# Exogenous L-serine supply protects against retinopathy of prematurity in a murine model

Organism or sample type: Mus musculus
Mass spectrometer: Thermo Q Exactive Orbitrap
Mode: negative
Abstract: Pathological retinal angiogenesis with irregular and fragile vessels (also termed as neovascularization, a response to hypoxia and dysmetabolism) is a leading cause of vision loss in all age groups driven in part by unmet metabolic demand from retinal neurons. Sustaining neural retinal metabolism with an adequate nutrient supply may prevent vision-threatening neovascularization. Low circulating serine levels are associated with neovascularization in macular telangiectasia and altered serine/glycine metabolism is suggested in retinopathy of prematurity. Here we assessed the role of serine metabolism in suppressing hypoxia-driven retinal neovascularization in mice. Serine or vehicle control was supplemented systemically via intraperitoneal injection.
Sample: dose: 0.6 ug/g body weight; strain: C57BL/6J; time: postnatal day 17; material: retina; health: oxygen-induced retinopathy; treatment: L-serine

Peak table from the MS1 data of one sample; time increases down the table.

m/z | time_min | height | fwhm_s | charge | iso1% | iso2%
158.054 | 4.46 | 3.7e4 | 85 | - | - | -
84.691 | 4.46 | 1.8e4 | 10 | - | - | -
173.065 | 4.46 | 1.8e4 | 58 | - | - | -
109.050 | 4.46 | 1.7e4 | 67 | - | - | -
235.072 | 4.46 | 1.5e4 | 14 | - | - | -
124.006 | 4.46 | 1.4e4 | 34 | - | - | -
145.014 | 4.46 | 1.3e4 | 17 | - | - | -
100.678 | 4.46 | 1.2e4 | 19 | - | - | -
827.770 | 4.46 | 1.2e4 | 9 | - | - | -
121.003 | 4.46 | 1.2e4 | 24 | - | - | -
139.069 | 4.46 | 1.2e4 | 17 | - | - | -
94.962 | 4.49 | 2.6e4 | 36 | - | - | -
178.080 | 4.49 | 1.9e4 | 69 | - | - | -
267.232 | 4.49 | 1.5e4 | 54 | - | - | -
203.075 | 4.49 | 1.2e4 | 13 | - | - | -
107.015 | 4.51 | 4.3e4 | 11 | - | - | -
119.047 | 4.51 | 2.1e4 | 82 | - | - | -
83.010 | 4.51 | 1.8e4 | 59 | - | - | -
143.081 | 4.51 | 1.5e4 | 46 | - | - | -
182.011 | 4.51 | 1.3e4 | 19 | - | - | -
185.065 | 4.51 | 1.2e4 | 17 | - | - | -
141.019 | 4.53 | 1.7e4 | 47 | - | - | -
121.028 | 4.55 | 5.5e4 | 6 | - | - | -
229.037 | 4.57 | 1.7e4 | 27 | - | - | -
100.984 | 4.57 | 1.4e4 | 10 | - | - | -
172.096 | 4.57 | 1.4e4 | 31 | - | - | -
285.270 | 4.59 | 2.0e4 | 30 | - | - | -
132.030 | 4.59 | 1.3e4 | 34 | - | - | -
194.011 | 4.61 | 1.0e5 | 40 | - | - | -
305.918 | 4.61 | 4.0e4 | 6 | - | - | -
313.163 | 4.61 | 3.5e4 | 39 | - | - | -
307.916 | 4.61 | 2.9e4 | 27 | - | - | -
87.044 | 4.61 | 1.9e4 | 19 | - | - | -
271.075 | 4.61 | 1.4e4 | 16 | - | - | -
137.026 | 4.61 | 1.3e4 | 81 | - | - | -
204.123 | 4.61 | 1.2e4 | 14 | - | - | -
553.257 | 4.61 | 1.2e4 | 12 | - | - | -
167.035 | 4.63 | 1.3e4 | 20 | - | - | -
83.043 | 4.63 | 1.3e4 | 40 | - | - | -
162.041 | 4.63 | 1.2e4 | 39 | - | - | -
276.099 | 4.63 | 1.2e4 | 20 | - | - | -
106.060 | 4.65 | 1.0e5 | 9 | - | - | -
107.055 | 4.65 | 3.5e4 | 19 | - | - | -
185.057 | 4.65 | 1.9e4 | 42 | - | - | -
203.075 | 4.65 | 1.4e4 | 33 | - | - | -
173.057 | 4.65 | 1.3e4 | 43 | - | - | -
150.049 | 4.65 | 1.3e4 | 26 | - | - | -
236.093 | 4.65 | 1.3e4 | 10 | - | - | -
242.085 | 4.65 | 1.3e4 | 12 | - | - | -
92.013 | 4.65 | 1.2e4 | 16 | - | - | -
148.086 | 4.65 | 1.2e4 | 34 | - | - | -
121.028 | 4.71 | 1.0e5 | 10 | - | - | -
188.093 | 4.71 | 4.1e4 | 18 | - | - | -
214.091 | 4.71 | 2.1e4 | 16 | - | - | -
156.939 | 4.71 | 1.7e4 | 31 | - | - | -
353.946 | 4.71 | 1.2e4 | 35 | - | - | -
101.059 | 4.73 | 4.1e4 | 30 | - | - | -
197.966 | 4.73 | 1.7e4 | 29 | - | - | -
152.985 | 4.76 | 3.8e4 | 20 | - | - | -
96.008 | 4.76 | 2.2e4 | 28 | - | - | -
78.383 | 4.76 | 1.5e4 | 49 | - | - | -
204.051 | 4.76 | 1.3e4 | 12 | - | - | -
194.972 | 4.76 | 1.2e4 | 35 | - | - | -
163.111 | 4.76 | 1.2e4 | 14 | - | - | -
117.927 | 4.76 | 1.1e4 | 44 | - | - | -
121.028 | 4.78 | 9.7e4 | 11 | - | - | -
154.941 | 4.78 | 4.0e4 | 28 | - | - | -
178.049 | 4.78 | 3.0e4 | 29 | - | - | -
93.027 | 4.78 | 1.4e4 | 15 | - | - | -
183.010 | 4.78 | 1.4e4 | 45 | - | - | -
126.037 | 4.78 | 1.3e4 | 17 | - | - | -
74.023 | 4.78 | 1.3e4 | 9 | - | - | -
130.930 | 4.78 | 1.3e4 | 37 | - | - | -
189.040 | 4.80 | 1.5e4 | 59 | - | - | -
83.010 | 4.80 | 1.5e4 | 10 | - | - | -
84.691 | 4.80 | 1.3e4 | 24 | - | - | -
83.038 | 4.80 | 1.2e4 | 12 | - | - | -
129.091 | 4.82 | 1.2e4 | 36 | - | - | -
94.996 | 4.84 | 2.3e4 | 19 | - | - | -
336.897 | 4.84 | 2.0e4 | 58 | - | - | -
178.982 | 4.84 | 1.4e4 | 44 | - | - | -
126.054 | 4.84 | 1.1e4 | 28 | - | - | -
116.927 | 4.86 | 1.1e5 | 86 | - | - | -
176.037 | 4.86 | 7.3e4 | 27 | - | - | -
190.053 | 4.86 | 7.2e4 | 34 | - | - | -
132.866 | 4.86 | 2.7e4 | 29 | - | - | -
121.003 | 4.86 | 1.6e4 | 45 | - | - | -
254.219 | 4.86 | 1.1e4 | 9 | - | - | -
125.899 | 4.88 | 2.1e4 | 50 | - | - | -
71.013 | 4.88 | 1.5e4 | 33 | - | - | -
214.831 | 4.88 | 1.3e4 | 27 | - | - | -
208.061 | 4.90 | 1.8e4 | 28 | - | - | -
141.019 | 4.90 | 1.8e4 | 17 | - | - | -
258.098 | 4.90 | 1.4e4 | 13 | - | - | -
144.019 | 4.90 | 1.3e4 | 19 | - | - | -
228.099 | 4.90 | 1.2e4 | 59 | - | - | -
117.054 | 4.92 | 1.1e5 | 25 | - | - | -
94.962 | 4.92 | 2.8e4 | 50 | - | - | -
136.990 | 4.94 | 3.1e4 | 18 | - | - | -
107.933 | 4.94 | 2.6e4 | 41 | - | - | -
310.901 | 4.94 | 1.3e4 | 37 | - | - | -
194.904 | 4.96 | 5.6e4 | 79 | - | - | -
485.132 | 4.96 | 2.0e4 | 30 | - | - | -
239.015 | 4.96 | 1.6e4 | 21 | - | - | -
151.005 | 4.96 | 1.4e4 | 20 | - | - | -
106.059 | 4.99 | 1.0e5 | 6 | - | - | -
196.993 | 4.99 | 7.8e4 | 106 | - | - | -
135.030 | 4.99 | 6.6e4 | 13 | - | - | -
123.901 | 4.99 | 6.5e4 | 52 | - | - | -
117.019 | 4.99 | 6.0e4 | 17 | - | - | -
67.029 | 4.99 | 3.7e4 | 8 | - | - | -
292.890 | 4.99 | 3.3e4 | 38 | - | - | -
194.938 | 4.99 | 3.0e4 | 56 | - | - | -
189.003 | 4.99 | 3.0e4 | 12 | - | - | -
94.996 | 4.99 | 2.9e4 | 28 | - | - | -
327.179 | 4.99 | 2.7e4 | 28 | - | - | -
196.865 | 4.99 | 2.6e4 | 34 | - | - | -
89.023 | 4.99 | 2.4e4 | 27 | - | - | -
155.945 | 4.99 | 2.4e4 | 34 | - | - | -
499.148 | 4.99 | 2.2e4 | 10 | - | - | -
110.957 | 4.99 | 2.1e4 | 13 | - | - | -
177.021 | 4.99 | 2.1e4 | 21 | - | - | -
237.090 | 4.99 | 2.0e4 | 24 | - | - | -
125.898 | 4.99 | 1.8e4 | 40 | - | - | -
279.232 | 4.99 | 1.7e4 | 66 | - | - | -
513.163 | 4.99 | 1.6e4 | 32 | - | - | -
134.863 | 4.99 | 1.4e4 | 28 | - | - | -
156.943 | 4.99 | 1.4e4 | 48 | - | - | -
100.679 | 4.99 | 1.2e4 | 27 | - | - | -
69.916 | 4.99 | 1.2e4 | 74 | - | - | -
116.958 | 4.99 | 1.2e4 | 13 | - | - | -
172.050 | 5.01 | 2.8e4 | 32 | - | - | -
203.867 | 5.01 | 2.2e4 | 42 | - | - | -
212.833 | 5.01 | 1.4e4 | 40 | - | - | -
99.007 | 5.01 | 1.3e4 | 25 | - | - | -
79.956 | 5.01 | 1.2e4 | 26 | - | - | -
217.108 | 5.01 | 1.2e4 | 27 | - | - | -
194.867 | 5.05 | 2.8e4 | 40 | - | - | -
121.028 | 5.07 | 1.5e4 | 26 | - | - | -
112.970 | 5.12 | 2.1e4 | 13 | - | - | -
95.951 | 5.12 | 1.4e4 | 12 | - | - | -
173.956 | 5.14 | 4.0e4 | 49 | - | - | -
165.975 | 5.14 | 2.6e4 | 18 | - | - | -
180.032 | 5.14 | 2.3e4 | 23 | - | - | -
163.963 | 5.14 | 1.3e4 | 16 | - | - | -
217.834 | 5.16 | 5.6e4 | 9 | - | - | -
316.738 | 5.16 | 2.7e4 | 7 | - | - | -
224.802 | 5.16 | 2.2e4 | 9 | - | - | -
205.866 | 5.16 | 2.0e4 | 53 | - | - | -
226.800 | 5.16 | 1.3e4 | 9 | - | - | -
103.029 | 5.16 | 1.2e4 | 27 | - | - | -
117.019 | 5.18 | 5.1e4 | 14 | - | - | -
138.055 | 5.21 | 1.8e4 | 26 | - | - | -
96.008 | 5.23 | 3.2e4 | 23 | - | - | -
232.923 | 5.25 | 1.0e5 | 14 | - | - | -
106.020 | 5.25 | 7.5e4 | 7 | - | - | -
204.065 | 5.25 | 4.3e4 | 19 | - | - | -
107.055 | 5.25 | 3.1e4 | 20 | - | - | -
107.015 | 5.25 | 2.9e4 | 7 | - | - | -
72.992 | 5.25 | 2.7e4 | 15 | - | - | -
149.034 | 5.25 | 1.4e4 | 32 | - | - | -
93.027 | 5.25 | 1.2e4 | 29 | - | - | -
221.029 | 5.25 | 1.2e4 | 39 | - | - | -
174.953 | 5.27 | 3.3e4 | 46 | - | - | -
163.017 | 5.27 | 2.2e4 | 14 | - | - | -
195.043 | 5.27 | 1.5e4 | 14 | - | - | -
185.011 | 5.30 | 2.1e4 | 10 | - | - | -
136.006 | 5.30 | 1.9e4 | 11 | - | - | -
194.048 | 5.30 | 1.2e4 | 14 | - | - | -
105.935 | 5.34 | 5.8e4 | 44 | - | - | -
135.944 | 5.34 | 1.7e4 | 20 | - | - | -
200.001 | 5.34 | 1.2e4 | 7 | - | - | -
227.066 | 5.37 | 6.7e4 | 20 | - | - | -
120.019 | 5.37 | 5.3e4 | 10 | - | - | -
313.930 | 5.37 | 3.2e4 | 21 | - | - | -
78.383 | 5.37 | 1.7e4 | 57 | - | - | -
84.692 | 5.37 | 1.4e4 | 18 | - | - | -
88.487 | 5.37 | 1.2e4 | 32 | - | - | -
311.294 | 5.37 | 1.2e4 | 35 | - | - | -
267.885 | 5.41 | 1.4e4 | 8 | - | - | -
107.015 | 5.43 | 3.1e4 | 15 | - | - | -
222.062 | 5.43 | 2.0e4 | 11 | - | - | -
106.020 | 5.45 | 9.4e4 | 18 | - | - | -
120.019 | 5.45 | 4.3e4 | 9 | - | - | -
290.062 | 5.48 | 6.1e4 | 15 | - | - | -
209.948 | 5.48 | 5.2e4 | 9 | - | - | -
119.969 | 5.48 | 4.5e4 | 16 | - | - | -
225.925 | 5.48 | 3.4e4 | 9 | - | - | -
393.939 | 5.48 | 1.6e4 | 7 | - | - | -
339.926 | 5.48 | 1.5e4 | 13 | - | - | -
161.912 | 5.48 | 1.3e4 | 11 | - | - | -
162.938 | 5.48 | 1.3e4 | 11 | - | - | -
150.919 | 5.50 | 2.1e4 | 12 | - | - | -
103.997 | 5.50 | 1.2e4 | 7 | - | - | -
279.083 | 5.50 | 1.1e4 | 16 | - | - | -
302.917 | 5.52 | 1.3e4 | 20 | - | - | -
106.059 | 5.54 | 9.7e4 | 5 | - | - | -
120.017 | 5.54 | 5.0e4 | 11 | - | - | -
117.019 | 5.54 | 5.0e4 | 15 | - | - | -
107.055 | 5.54 | 3.4e4 | 5 | - | - | -
